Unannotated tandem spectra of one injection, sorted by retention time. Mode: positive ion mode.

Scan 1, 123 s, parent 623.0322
strong (>30%): 540.0043 623.0320
medium (5-30%): 331.9456 351.9521 393.9630 413.9707 415.9660 455.9828 475.9889 477.9849 541.0068 558.0150
weak (<5%): 289.9324 457.9790

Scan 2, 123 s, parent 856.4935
strong (>30%): 357.1725 405.1412 452.3433
medium (5-30%): 156.0795 213.1429 243.1554 272.1153 325.2389 358.1762 383.2832 406.1439 453.3471 484.2773 485.2799 532.2463
weak (<5%): 100.0829 116.0437 128.0820 182.0973 244.1177 256.1765 292.0884 326.2423 359.1787 407.1416 460.1846 476.1815 533.2492 537.4007

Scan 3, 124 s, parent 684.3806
strong (>30%): 164.0855 290.1270
medium (5-30%): 99.0147 165.0890 262.1307 291.1303 417.2334
weak (<5%): 418.2366

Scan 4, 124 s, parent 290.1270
strong (>30%): 99.0147 164.0860
medium (5-30%): 149.0609 165.0895
weak (<5%): 91.0247 105.0414 121.0392 132.0569 133.0629 135.0556 166.0887 217.1410

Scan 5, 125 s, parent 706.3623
strong (>30%): 706.3624
weak (<5%): 198.0394 215.0685 225.0548 282.0764 284.0730 310.0746 312.0703 312.1113 313.1157 344.1342 417.2241 418.2252 437.1804 439.1749 524.3071 525.3080 542.2398 550.2667 608.3251

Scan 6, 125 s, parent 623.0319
strong (>30%): 477.9851 540.0035 623.0312
medium (5-30%): 289.9311 331.9438 351.9525 393.9644 413.9720 415.9667 455.9824 475.9901 541.0051 558.0146
weak (<5%): 457.9782

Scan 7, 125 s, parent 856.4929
strong (>30%): 357.1727 405.1415 452.3444
medium (5-30%): 100.0833 116.0434 128.0819 156.0795 182.0983 199.1256 213.1420 243.1559 244.1189 256.1771 272.1150 292.0877 325.2387 358.1759 383.2827 406.1443 453.3467 484.2770 485.2816 532.2443
weak (<5%): 256.0832 273.1185 359.1786 384.2868 397.2999 407.1397 460.1828 468.3386 476.1815 533.2510 537.3937 603.2838 616.3039

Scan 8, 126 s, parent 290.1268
strong (>30%): 99.0144 164.0856
medium (5-30%): 149.0610 165.0891
weak (<5%): 100.0177 105.0413 117.0292 121.0388 131.0610 132.0543 133.0620 135.0570 145.0780 159.0963

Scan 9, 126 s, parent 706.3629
strong (>30%): 706.3624
weak (<5%): 198.0387 207.0408 214.0400 215.0689 225.0513 253.0501 282.0776 283.0802 284.0734 310.0722 312.0730 312.1102 313.1144 330.1218 417.2234 418.2270 437.1770 439.1769 524.3087 525.3109 542.2418 608.3274

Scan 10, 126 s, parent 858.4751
strong (>30%): 156.0796 357.1729 383.2839 405.1418 452.3435
medium (5-30%): 100.0830 116.0435 128.0816 182.0974 199.1261 213.1423 243.1554 244.1185 256.1767 272.1158 325.2392 358.1760 384.2870 397.2996 406.1460 453.3462 468.3415 476.1820 484.2769 485.2806 532.2456 603.2845 858.4720
weak (<5%): 121.0380 180.0280 256.0798 270.1922 359.1779 616.3069 743.4060 856.4901

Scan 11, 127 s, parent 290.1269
strong (>30%): 99.0148 164.0858
medium (5-30%): 105.0405 132.0543 149.0650 165.0898
weak (<5%): 95.0551 100.0184 121.0362 121.0739 122.0442 150.0580 263.0557

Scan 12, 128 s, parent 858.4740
strong (>30%): 156.0794 357.1732 383.2834 405.1414
medium (5-30%): 100.0827 116.0438 121.0384 128.0816 180.0279 182.0973 199.1258 213.1423 243.1554 256.1770 270.1924 272.1160 325.2379 357.1189 358.1758 384.2870 397.2993 398.3028 406.1449 452.3437 453.3479 460.1862 468.3390 476.1823 484.2769 511.2603 532.2479 603.2805 753.4251 822.2481 856.4931 858.4759

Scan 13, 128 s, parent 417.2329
strong (>30%): 99.0149 164.0861
medium (5-30%): 105.0400 121.0392 165.0880 198.1197 290.1301
weak (<5%): 107.0198 119.0567 137.0361 159.0963 171.0967 173.0743 181.0628 193.1048 201.1118 262.1281 323.1173 342.1277 415.1407 415.2209 415.2819

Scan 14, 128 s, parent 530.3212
strong (>30%): 164.0851 290.1278
medium (5-30%): 99.0154 105.0413 156.0811 165.0917 210.1337 248.1116 276.1089 462.2023 527.3279
weak (<5%): 100.0833 128.0831 143.0597 153.0319 175.0905 193.0646 219.0962 224.1503 225.0735 225.1077 262.1381 291.1278 306.1929 331.1580 343.1433 345.1902 361.6604 432.2747 494.2118 496.2250 528.3293 530.3167

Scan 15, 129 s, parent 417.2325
strong (>30%): 164.0854
medium (5-30%): 99.0148 105.0424 165.0869 179.0846 196.0243 214.0360 290.1248 321.1945 325.1592 341.1292 362.2420 380.2669 415.1093 415.2797 417.2299
weak (<5%): 117.0430 143.0651 217.0605 415.2404

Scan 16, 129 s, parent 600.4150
strong (>30%): 600.4159
medium (5-30%): 473.3129 474.3139
weak (<5%): 93.0397 105.0417 121.0400 135.0566 161.0751 175.0913 194.1102 210.1305 223.0916 237.0697 257.1019 291.1812 293.1905 313.1649 325.1601 329.1917 332.2506 360.2118 369.2471 475.3334 486.2192 486.3469 556.4257 597.2349 597.2943 598.2733 598.3100 598.3633

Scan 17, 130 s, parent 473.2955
strong (>30%): 100.0825 121.0387 225.1262 232.1542 246.1525 255.1577 260.1494 388.2679
medium (5-30%): 105.0413 111.0160 120.0752 135.0555 204.1200 208.1163 211.1307 218.1186 222.1285 247.1561 309.7035 310.2017 329.2479 332.7077 333.2146 382.2500 384.2438 389.2704 396.2567 404.1678 417.2677 418.1887 420.2157 421.2826 435.2592 438.2133 449.2734 450.2766

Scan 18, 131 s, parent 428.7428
strong (>30%): 100.0831 116.0435
medium (5-30%): 101.0865 117.0433 121.0383 123.0904 137.1091 142.0073 150.0694 176.0498 180.0275 198.0392 201.1034 243.1557 256.1760 270.1926 278.1482 286.2272 290.1838 296.1553 304.2155 308.1943 309.1942 357.1161 362.1820 388.2512 390.2559 397.2983 426.2297 427.2372
weak (<5%): 95.0547 151.0684 244.1651 327.1722 329.1226 389.2548

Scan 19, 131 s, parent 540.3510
strong (>30%): 161.0741 178.1025 266.1625 360.2075
medium (5-30%): 105.0413 119.0596 122.0337 133.0775 135.0566 137.0351 147.0571 151.0886 160.0895 162.0767 165.1042 179.0883 179.1056 181.1055 194.1087 196.1164 204.0871 216.1219 238.1266 244.1205 281.1590 320.1765 332.1732 361.2100 362.1875 392.2364 459.2917 476.2980 508.3264 512.2926 537.3120 538.3898

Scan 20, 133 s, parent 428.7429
strong (>30%): 100.0831 116.0429 121.0386 180.0280
medium (5-30%): 101.0868 102.0272 137.1069 142.0099 150.0694 176.0488 188.0874 196.0233 214.0370 243.1565 246.0989 270.1939 278.1466 286.2233 290.1816 296.1559 308.1927 329.1246 357.1166 362.1845 390.2553 397.3004 398.3005 426.2327 427.2391
weak (<5%): 122.0429 135.0562 198.0384 244.1572 289.1040 304.2233 427.2028

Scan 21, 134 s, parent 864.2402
strong (>30%): 126.0655 171.9860 186.0928 196.0240 214.0358 367.0341 580.1768 591.0795 593.0739 768.2420 804.2170 806.2143 864.2396
medium (5-30%): 144.0782 153.9731 207.0159 209.0135 349.0224 385.0459 483.0399 519.0197 521.0157 555.1003 581.1814 592.0809 622.1904 696.1821 732.1588 734.1608 769.2439 770.2354 792.1822 794.1794 805.2207 807.2170 824.2416

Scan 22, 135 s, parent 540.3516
strong (>30%): 161.0740 178.1024 360.2086
medium (5-30%): 83.0537 122.0353 133.0763 135.0557 151.0896 162.0784 179.0865 179.1062 194.1108 196.1138 204.0833 236.1125 238.1286 266.1613 267.1671 272.1516 290.1655 361.2131 362.1880 508.3226
weak (<5%): 107.0575 115.0840 137.0348 147.0560 160.0905 180.0918 216.1215 230.1011 332.1741 374.2622 392.2363 416.2747 476.2972

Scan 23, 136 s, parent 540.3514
strong (>30%): 161.0743 178.1022 360.2083
medium (5-30%): 115.0831 122.0339 133.0762 137.0356 151.0882 160.0901 162.0784 179.0876 179.1037 194.1100 196.1134 204.0850 244.1177 266.1616 267.1674 272.1518 361.2105 362.1911 442.2920 476.2952 508.3212
weak (<5%): 83.0541 107.0583 135.0560 150.1053 180.0937 181.1019 238.1286 290.1641 332.1752 374.2632 392.2331 459.2950

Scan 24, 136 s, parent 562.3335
strong (>30%): 288.1444 344.1729 416.1990 544.3207 562.3334
medium (5-30%): 275.1131 289.1458 291.1800 316.1414 317.1458 320.1732 345.1802 360.1703 417.2019 418.2094 424.2387 439.3273 456.2689 512.2966 513.2989 514.3101 530.3045 545.3289 560.3209
weak (<5%): 232.1133 256.1203 273.1348 274.1276 276.1174 322.1295 330.1606 346.1542 404.1952 430.2163 515.3108 531.3112

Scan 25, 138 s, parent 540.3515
strong (>30%): 161.0742 178.1024 360.2090
medium (5-30%): 83.0538 122.0338 133.0766 135.0552 137.0351 147.0574 151.0883 160.0898 162.0783 179.0864 179.1040 193.1022 194.1118 196.1143 204.0830 216.1223 236.1115 244.1186 266.1610 272.1511 361.2126 362.1894 402.2198 442.2891 476.2954 508.3228
weak (<5%): 115.0845 267.1640 320.1747 332.1755 374.2624 392.2346 459.2927

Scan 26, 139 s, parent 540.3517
strong (>30%): 161.0743 178.1022 360.2092
medium (5-30%): 83.0541 122.0338 133.0765 137.0350 147.0573 151.0889 160.0907 162.0789 179.0892 179.1056 194.1118 196.1144 204.0839 244.1181 266.1625 267.1647 272.1514 361.2111 362.1886 476.2960
weak (<5%): 115.0841 135.0558 163.0864 180.0944 181.1033 193.1042 286.2026 298.1891 320.1752 374.2620 402.2204 442.2904 459.2906

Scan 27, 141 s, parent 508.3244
strong (>30%): 137.0353 151.0886 161.0742 178.1027
medium (5-30%): 105.0416 109.0355 109.0753 122.0332 133.0775 134.0734 147.0571 150.1036 152.0928 162.0796 163.0859 177.0940 179.0865 179.1074 180.0932 193.1049 194.1104 196.1141 216.1212 220.1155 240.1435 266.1612 320.1768 324.2218 327.1743 374.2603 375.2622 378.2173 402.2205 459.2880 476.2949 505.3164

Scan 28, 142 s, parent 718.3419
strong (>30%): 282.0767 284.0743 310.0734 437.1787 564.2816
medium (5-30%): 100.0827 283.0803 311.0771 312.0712 438.1821 439.1765 565.2842 566.2800
weak (<5%): 121.0390 162.0700 190.0681 285.0774 293.1981 313.0730 440.1800 567.2833

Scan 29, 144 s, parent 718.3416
strong (>30%): 282.0771 284.0744 310.0732 437.1786 564.2816
medium (5-30%): 100.0826 283.0802 311.0769 312.0707 438.1824 439.1773 565.2848 566.2802
weak (<5%): 121.0385 162.0697 164.0853 190.0680 285.0779 313.0746 440.1799 567.2831

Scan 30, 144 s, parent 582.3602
strong (>30%): 391.2025 423.2300 582.3607
medium (5-30%): 392.2054 424.2331 455.2564 456.2592 518.3068 519.3094 550.3342
weak (<5%): 279.1440 293.1612 303.1473 321.1573 353.1850 393.2091 405.2200 406.2556 420.2665 425.2353 448.2614 464.1839 464.2607 480.2901 520.3129 551.3383 552.3368

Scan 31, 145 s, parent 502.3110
strong (>30%): 502.3109
medium (5-30%): 442.2889
weak (<5%): 178.1039 306.1929 410.2604 412.2732 428.2701 443.2911 444.2962 472.3029

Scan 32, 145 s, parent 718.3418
strong (>30%): 282.0773 284.0747 310.0735 437.1787 564.2818
medium (5-30%): 100.0826 283.0806 311.0773 312.0717 438.1821 439.1762 565.2847 566.2809
weak (<5%): 121.0380 162.0696 164.0851 190.0668 285.0780 313.0738 440.1790 567.2838

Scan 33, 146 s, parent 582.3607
strong (>30%): 391.2028 423.2303 518.3063 582.3603
medium (5-30%): 392.2056 424.2342 455.2563 456.2617 519.3099 550.3340 551.3367
weak (<5%): 279.1433 293.1618 321.1582 337.1538 353.1836 393.2090 405.2209 420.2657 425.2350 448.2618 464.1854 480.2921 520.3141

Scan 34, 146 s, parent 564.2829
strong (>30%): 282.0773 288.1452 310.0732 344.1745
medium (5-30%): 121.0378 162.0699 163.0776 190.0666 275.1127 283.0810 284.0748 289.1359 311.0756 312.0701 316.1415 345.1800 360.1702 416.1994 417.2012 437.1796 512.2949 514.3128 530.3073 544.3217 545.3267 562.3348 564.2789
weak (<5%): 164.0846 178.1015 232.1134 322.1280 374.1894 438.1820 439.1799 448.2998 456.2692

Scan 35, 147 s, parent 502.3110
strong (>30%): 502.3108
medium (5-30%): 442.2878
weak (<5%): 306.1930 410.2611 411.2645 428.2707 443.2913 460.3007 472.2965

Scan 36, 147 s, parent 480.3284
strong (>30%): 178.1026 238.1286
medium (5-30%): 122.0336 133.0766 160.0905 161.0742 179.0897 179.1049 239.1305 356.2495 416.2733 417.2770 448.2990 449.3047
weak (<5%): 95.0562 105.0411 119.0591 121.0745 135.0566 150.1046 151.0888 161.1098 162.0775 345.2036 357.2540

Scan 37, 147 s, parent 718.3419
strong (>30%): 282.0768 284.0745 310.0732 437.1785 564.2818
medium (5-30%): 100.0826 283.0806 311.0764 312.0712 438.1817 439.1761 565.2843 566.2804
weak (<5%): 121.0383 162.0694 164.0853 190.0674 285.0788 313.0742 440.1798 567.2825

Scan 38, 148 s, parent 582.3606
strong (>30%): 391.2025 423.2303 518.3068 582.3604
medium (5-30%): 392.2057 424.2339 455.2575 456.2632 519.3094 550.3330
weak (<5%): 279.1444 293.1604 321.1562 353.1850 393.2090 405.2173 420.2681 425.2345 448.2627 464.1854 520.3079 551.3376

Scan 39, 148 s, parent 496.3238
strong (>30%): 113.0323
medium (5-30%): 100.0826 114.0363 146.0936 308.2478 350.2610
weak (<5%): 81.0015 85.0337 222.1298 280.2523 309.2509 351.2635 366.2570 367.2607 384.2683

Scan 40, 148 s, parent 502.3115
strong (>30%): 502.3111
medium (5-30%): 442.2884
weak (<5%): 306.1936 384.2802 386.2383 410.2600 411.2647 428.2714 443.2915 444.2931 472.3013

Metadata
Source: Moorena bouillonii
Acquired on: impact HD
Sample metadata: shrimp association: shrimp; extract: dichloromethane-methanol (2:1); setting: Guam; latitude and longitude as deposited: 13.32 N, 144.65 E; material: cyanobacterial biomass
Dataset: Moorena bouillonii extracts
